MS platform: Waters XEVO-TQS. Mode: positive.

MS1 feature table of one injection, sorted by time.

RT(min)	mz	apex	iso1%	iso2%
18.72	171.188	3.3e6	-	-
18.78	194.876	4.5e6	-	-
18.78	181.815	4.2e6	-	-
18.78	153.006	4.2e6	-	-
18.78	224.965	4.0e6	-	-
18.78	137.960	3.9e6	-	-
18.78	185.080	3.8e6	-	-
18.78	152.109	3.6e6	-	-
18.83	280.149	4.5e6	-	-
18.83	137.832	4.4e6	-	-
18.83	252.237	4.3e6	-	-
18.83	193.147	4.2e6	-	-
18.83	361.066	3.8e6	-	-
18.83	195.324	3.6e6	-	-
18.83	141.866	3.3e6	-	-
18.83	171.252	3.3e6	-	-
18.88	126.180	5.1e6	-	-
18.88	275.348	4.9e6	-	-
18.88	195.196	4.8e6	-	-
18.88	354.216	4.0e6	-	-
18.88	151.917	3.2e6	-	-
18.93	114.080	4.7e6	-	-
18.93	150.445	4.7e6	-	-
18.93	164.914	4.5e6	-	-
18.93	251.853	4.4e6	-	-
18.93	313.182	4.3e6	-	-
18.93	132.454	3.9e6	-	-
18.93	163.121	3.6e6	-	-
18.99	152.045	4.6e6	-	-
18.99	165.682	4.6e6	-	-
18.99	224.133	4.3e6	-	-
18.99	223.941	3.9e6	-	-
18.99	146.155	3.7e6	-	-
19.04	136.552	4.9e6	-	-
19.04	167.923	4.0e6	-	-
19.04	363.755	4.0e6	-	-
19.04	295.129	3.9e6	-	-
19.04	162.993	3.9e6	-	-
19.04	360.938	3.8e6	-	-
19.04	228.038	3.7e6	-	-
19.04	191.803	3.7e6	-	-
19.04	279.445	3.6e6	-	-
19.09	166.322	5.1e6	-	-
19.09	97.881	4.5e6	-	-
19.09	167.987	4.3e6	-	-
19.09	368.300	4.3e6	-	-
19.09	179.062	4.3e6	-	-
19.09	142.250	4.2e6	-	-
19.09	345.638	4.1e6	-	-
19.09	182.391	3.9e6	-	-
19.14	126.244	5.0e6	-	-
19.14	114.015	4.6e6	-	-
19.14	239.241	4.6e6	-	-
19.14	110.174	4.4e6	-	-
19.14	278.613	4.3e6	-	-
19.14	275.988	3.8e6	-	-
19.14	252.301	3.7e6	-	-
19.14	191.098	3.7e6	-	-
19.14	246.860	3.5e6	-	-
19.20	113.887	5.1e6	-	-
19.20	210.304	4.4e6	-	-
19.20	226.502	4.2e6	-	-
19.20	314.142	4.1e6	-	-
19.20	283.030	4.1e6	-	-
19.20	280.085	4.0e6	-	-
19.20	295.193	3.9e6	-	-
19.25	192.443	5.1e6	-	-
19.25	224.197	4.8e6	-	-
19.25	312.542	4.6e6	-	-
19.25	363.819	4.5e6	-	-
19.25	167.282	3.8e6	-	-
19.25	152.301	3.6e6	-	-
19.25	226.950	3.4e6	-	-
19.30	224.069	5.0e6	-	-
19.30	363.883	4.8e6	-	-
19.30	224.261	4.2e6	-	-
19.30	168.179	3.8e6	-	-
19.30	151.789	3.4e6	-	-
19.36	209.984	5.0e6	-	-
19.36	148.908	4.5e6	-	-
19.36	238.921	4.2e6	-	-
19.36	226.822	4.1e6	-	-
19.36	354.088	3.7e6	-	-
19.41	274.772	5.2e6	-	-
19.41	195.132	4.6e6	-	-
19.41	138.024	4.4e6	-	-
19.41	165.298	4.3e6	-	-
19.41	152.173	4.1e6	-	-
19.41	364.139	4.1e6	-	-
19.41	97.241	4.0e6	-	-
19.41	163.057	3.5e6	-	-
19.46	191.867	5.2e6	-	-
19.46	126.116	5.0e6	-	-
19.46	127.140	4.6e6	-	-
19.46	113.951	4.5e6	-	-
19.46	149.164	4.4e6	-	-
19.46	227.142	4.3e6	-	-
19.46	114.208	4.1e6	-	-
19.46	238.985	3.9e6	-	-
19.46	312.862	3.9e6	-	-
19.51	171.188	4.6e6	-	-
19.51	60.235	4.6e6	-	-
19.51	239.049	4.5e6	-	-
19.51	192.955	3.9e6	-	-
19.51	145.899	3.8e6	-	-
19.51	311.582	3.5e6	-	-
19.51	153.198	3.3e6	-	-
19.57	210.048	4.8e6	-	-
19.57	243.403	4.7e6	-	-
19.57	121.634	4.3e6	-	-
19.57	148.844	3.6e6	-	-
19.57	167.218	3.5e6	-	-
19.57	199.421	3.4e6	-	-
19.62	192.315	5.0e6	-	-
19.62	336.868	4.9e6	-	-
19.62	312.926	4.8e6	-	-
19.62	194.940	4.6e6	-	-
19.62	206.911	4.3e6	-	-
19.62	185.080	3.9e6	-	-
19.62	179.126	3.8e6	-	-
19.67	165.170	4.9e6	-	-
19.67	97.945	4.7e6	-	-
19.67	209.792	4.5e6	-	-
19.67	191.098	4.3e6	-	-
19.67	59.786	3.8e6	-	-
19.67	212.225	3.6e6	-	-
19.72	195.324	4.7e6	-	-
19.72	151.853	4.6e6	-	-
19.72	126.948	4.2e6	-	-
19.72	191.034	3.9e6	-	-
19.72	223.877	3.8e6	-	-
19.78	211.969	4.2e6	-	-
19.78	207.103	4.1e6	-	-
19.78	313.310	3.9e6	-	-
19.78	276.180	3.6e6	-	-
19.83	195.004	5.0e6	-	-
19.83	313.246	4.8e6	-	-
19.83	207.232	4.6e6	-	-
19.83	184.056	4.3e6	-	-
19.88	195.068	5.1e6	-	-
19.88	224.133	4.8e6	-	-
19.88	59.850	4.1e6	-	-
19.88	210.304	3.7e6	-	-
19.88	239.241	3.7e6	-	-
19.94	295.129	5.1e6	-	-
19.94	313.182	4.9e6	-	-
19.94	98.266	4.4e6	-	-
19.94	206.847	3.8e6	-	-
19.99	364.267	4.9e6	-	-
19.99	163.057	4.5e6	-	-
20.04	243.403	4.8e6	-	-
20.04	122.403	4.5e6	-	-
20.04	313.118	4.5e6	-	-
20.04	125.860	4.4e6	-	-
20.04	114.080	4.3e6	-	-
20.04	184.888	3.8e6	-	-
20.09	225.605	4.9e6	-	-
20.09	184.952	4.7e6	-	-
20.09	208.960	4.4e6	-	-
20.09	364.011	4.1e6	-	-
20.09	294.937	3.9e6	-	-
20.09	333.731	3.5e6	-	-
20.15	314.142	4.2e6	-	-
20.20	227.270	4.9e6	-	-
20.20	152.877	4.5e6	-	-
20.20	113.887	4.2e6	-	-
20.20	184.312	4.0e6	-	-
20.20	195.196	4.0e6	-	-
20.20	295.193	3.8e6	-	-
20.25	336.996	3.8e6	-	-
20.25	200.253	3.7e6	-	-
20.25	295.257	3.5e6	-	-
20.30	364.139	5.2e6	-	-
20.36	364.203	4.6e6	-	-
20.36	146.219	4.5e6	-	-
20.36	211.969	3.8e6	-	-
20.36	211.905	3.7e6	-	-
20.36	136.616	3.5e6	-	-
20.41	167.090	5.1e6	-	-
20.41	363.947	4.9e6	-	-
20.41	295.065	4.4e6	-	-
20.41	224.069	3.9e6	-	-
20.46	181.751	4.7e6	-	-
20.52	125.924	4.1e6	-	-
20.52	203.006	4.0e6	-	-
20.57	313.246	4.8e6	-	-
20.57	145.771	4.2e6	-	-
20.62	167.026	4.9e6	-	-
20.62	145.835	4.8e6	-	-
20.62	121.634	4.8e6	-	-
20.62	151.917	4.7e6	-	-
20.62	167.218	4.4e6	-	-
20.62	193.019	4.1e6	-	-
20.67	207.232	4.7e6	-	-
20.67	209.216	4.4e6	-	-
20.67	280.021	4.4e6	-	-
20.67	201.662	4.2e6	-	-
20.67	167.795	4.2e6	-	-
20.67	314.142	4.1e6	-	-
20.73	206.911	4.5e6	-	-
20.78	154.670	5.1e6	-	-
20.78	181.431	4.5e6	-	-
20.78	279.957	3.9e6	-	-
20.78	359.914	3.7e6	-	-
20.88	345.638	4.5e6	-	-
20.94	193.211	5.0e6	-	-
20.99	167.923	4.8e6	-	-
21.04	166.898	5.1e6	-	-
21.04	345.702	4.8e6	-	-
21.04	312.542	4.8e6	-	-
21.04	207.167	4.5e6	-	-
21.04	207.039	4.3e6	-	-
21.04	126.052	3.9e6	-	-
21.10	146.091	5.1e6	-	-
21.10	195.196	4.7e6	-	-
21.10	337.060	4.2e6	-	-
21.15	164.722	4.8e6	-	-
21.15	195.004	4.7e6	-	-
21.15	193.083	4.5e6	-	-
21.15	167.987	3.9e6	-	-
21.31	304.668	4.1e6	-	-
21.36	216.899	4.6e6	-	-
21.36	228.358	4.5e6	-	-
21.36	212.225	4.4e6	-	-
21.36	149.676	4.1e6	-	-
21.36	167.282	4.0e6	-	-
21.41	168.051	4.9e6	-	-
21.41	209.984	4.7e6	-	-
21.41	211.841	4.7e6	-	-
21.41	363.947	4.5e6	-	-
21.41	305.180	4.1e6	-	-
21.46	206.911	5.1e6	-	-
21.46	199.741	5.1e6	-	-
21.46	167.026	4.5e6	-	-
21.57	295.129	4.9e6	-	-
21.57	216.707	4.8e6	-	-
21.62	183.416	5.1e6	-	-
21.68	141.225	4.8e6	-	-
21.68	242.762	4.4e6	-	-
21.68	252.941	4.2e6	-	-
21.68	126.180	4.1e6	-	-
21.78	212.161	5.1e6	-	-
21.78	192.251	4.7e6	-	-
21.78	146.219	4.6e6	-	-
21.78	304.604	4.5e6	-	-
21.83	216.835	4.5e6	-	-
21.83	110.942	4.1e6	-	-
21.89	253.197	4.4e6	-	-
21.94	97.689	4.7e6	-	-
21.99	210.048	4.8e6	-	-
21.99	360.362	4.5e6	-	-
22.10	207.039	5.0e6	-	-
22.10	192.315	4.9e6	-	-
22.10	212.033	4.5e6	-	-
22.10	360.234	4.2e6	-	-
22.15	174.837	4.1e6	-	-
22.20	165.618	4.9e6	-	-
22.26	252.749	4.4e6	-	-
22.31	142.762	4.7e6	-	-
22.31	360.106	4.6e6	-	-
22.36	154.606	4.9e6	-	-
22.36	132.134	4.5e6	-	-
22.36	193.019	3.7e6	-	-
22.41	207.232	4.5e6	-	-
22.47	164.017	4.1e6	-	-
22.52	360.170	4.1e6	-	-
22.57	142.890	4.9e6	-	-
22.62	333.347	5.1e6	-	-
22.62	168.179	4.8e6	-	-
22.62	141.289	4.7e6	-	-
22.68	124.451	4.6e6	-	-
22.73	192.187	4.8e6	-	-
22.78	186.937	4.8e6	-	-
22.78	165.362	4.4e6	-	-
22.84	275.028	4.8e6	-	-
22.89	203.646	5.1e6	-	-
22.99	333.539	4.2e6	-	-
23.05	145.899	4.4e6	-	-
23.05	164.081	4.4e6	-	-
23.05	146.475	4.2e6	-	-
23.10	306.972	4.2e6	-	-
23.15	144.042	4.9e6	-	-
23.15	158.832	4.4e6	-	-
23.15	209.984	4.3e6	-	-
23.20	143.146	5.2e6	-	-
23.20	175.285	4.9e6	-	-
23.20	187.129	4.7e6	-	-
23.20	164.017	4.5e6	-	-
23.26	216.707	4.6e6	-	-
23.31	252.429	4.3e6	-	-
23.36	154.606	4.9e6	-	-
23.42	167.987	4.8e6	-	-
23.42	98.330	3.9e6	-	-
23.47	186.873	4.9e6	-	-
23.47	158.703	4.7e6	-	-
23.47	243.275	4.4e6	-	-
23.47	243.147	4.4e6	-	-
23.52	345.766	5.0e6	-	-
23.52	124.771	4.8e6	-	-
23.52	344.806	4.6e6	-	-
23.52	333.539	4.5e6	-	-
23.52	124.707	4.4e6	-	-
23.57	143.914	4.6e6	-	-
23.57	125.348	4.6e6	-	-
23.57	167.795	4.5e6	-	-
23.63	156.847	4.2e6	-	-
23.68	333.411	5.2e6	-	-
23.68	305.052	5.1e6	-	-
23.68	253.197	4.9e6	-	-
23.68	216.707	4.8e6	-	-
23.68	142.698	4.5e6	-	-
23.68	164.209	4.4e6	-	-
23.73	252.749	5.1e6	-	-
23.73	167.987	4.7e6	-	-
23.78	121.698	5.1e6	-	-
23.78	252.877	5.1e6	-	-
23.78	332.835	4.9e6	-	-
23.78	200.381	4.9e6	-	-
23.84	143.786	5.1e6	-	-
23.84	303.900	5.1e6	-	-
23.84	143.978	4.4e6	-	-
23.84	346.278	4.4e6	-	-
23.84	163.953	3.9e6	-	-
23.84	146.091	3.7e6	-	-
23.89	97.625	5.0e6	-	-
23.89	305.244	4.1e6	-	-
23.89	332.771	4.0e6	-	-
23.94	304.988	4.8e6	-	-
24.00	212.033	5.2e6	-	-
24.00	140.649	4.8e6	-	-
24.00	346.342	4.7e6	-	-
24.00	141.289	4.5e6	-	-
24.05	304.348	4.9e6	-	-
24.05	303.964	4.7e6	-	-
24.05	159.472	4.7e6	-	-
24.15	253.133	4.9e6	-	-
24.15	202.430	4.6e6	-	-
24.21	138.536	4.8e6	-	-
24.21	157.103	4.5e6	-	-
24.21	167.859	3.8e6	-	-
24.26	178.806	4.2e6	-	-
24.26	121.762	4.0e6	-	-
24.31	121.826	5.1e6	-	-
24.31	125.220	4.3e6	-	-
24.31	150.189	4.2e6	-	-
24.31	360.234	3.9e6	-	-
24.31	142.634	3.8e6	-	-
24.36	102.043	4.8e6	-	-
24.42	121.954	4.7e6	-	-
24.42	156.911	4.2e6	-	-
24.42	143.850	4.1e6	-	-
24.47	252.749	4.8e6	-	-
24.47	81.363	4.4e6	-	-
24.47	185.336	3.8e6	-	-
24.52	168.115	5.0e6	-	-
24.52	228.998	4.1e6	-	-
24.58	211.905	5.1e6	-	-
24.58	203.582	4.3e6	-	-
24.63	200.381	3.5e6	-	-
24.68	164.081	3.9e6	-	-
24.68	156.847	3.8e6	-	-
